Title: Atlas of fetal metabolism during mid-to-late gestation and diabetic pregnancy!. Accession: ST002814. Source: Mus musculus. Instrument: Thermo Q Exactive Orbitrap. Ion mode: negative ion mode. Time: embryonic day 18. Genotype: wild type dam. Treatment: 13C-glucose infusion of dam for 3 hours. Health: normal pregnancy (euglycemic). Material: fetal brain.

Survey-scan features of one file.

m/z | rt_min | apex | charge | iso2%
500.8110 | 17.99 | 2.3e4 | - | -
454.8364 | 17.99 | 2.1e4 | - | -
239.9274 | 17.99 | 2.0e4 | - | -
589.9066 | 17.99 | 1.9e4 | - | -
304.8988 | 17.99 | 1.8e4 | - | -
258.9072 | 17.99 | 1.8e4 | - | -
483.9432 | 17.99 | 1.7e4 | - | -
527.9688 | 17.99 | 1.4e4 | - | -
182.9371 | 18.04 | 1.0e5 | - | -
372.8905 | 18.04 | 9.1e4 | - | -
336.8859 | 18.04 | 7.9e4 | - | -
356.8822 | 18.04 | 7.8e4 | - | -
344.8741 | 18.04 | 7.4e4 | - | -
438.8616 | 18.04 | 6.4e4 | - | -
364.8701 | 18.04 | 5.5e4 | - | -
389.8675 | 18.04 | 5.1e4 | - | -
311.8887 | 18.04 | 4.6e4 | - | -
373.8822 | 18.04 | 4.5e4 | - | -
417.8534 | 18.04 | 3.9e4 | - | -
184.9506 | 18.04 | 2.9e4 | - | -
330.8938 | 18.04 | 2.7e4 | - | -
320.9005 | 18.04 | 2.5e4 | - | -
424.8496 | 18.04 | 2.3e4 | - | -
417.9722 | 18.04 | 2.2e4 | - | -
432.8547 | 18.04 | 1.9e4 | - | -
427.8511 | 18.04 | 1.8e4 | - | -
409.8640 | 18.10 | 5.6e4 | - | -
397.8560 | 18.10 | 5.6e4 | - | -
100.9716 | 18.10 | 5.4e4 | - | -
495.8312 | 18.10 | 5.3e4 | - | -
450.8381 | 18.10 | 5.3e4 | - | -
462.8458 | 18.10 | 5.1e4 | - | -
548.8121 | 18.10 | 5.1e4 | - | -
515.8270 | 18.10 | 5.1e4 | - | -
333.8958 | 18.10 | 4.8e4 | - | -
452.8489 | 18.10 | 4.2e4 | - | -
386.8775 | 18.10 | 4.2e4 | - | -
101.9789 | 18.10 | 4.0e4 | - | -
478.8537 | 18.10 | 4.0e4 | - | -
556.8013 | 18.10 | 3.9e4 | - | -
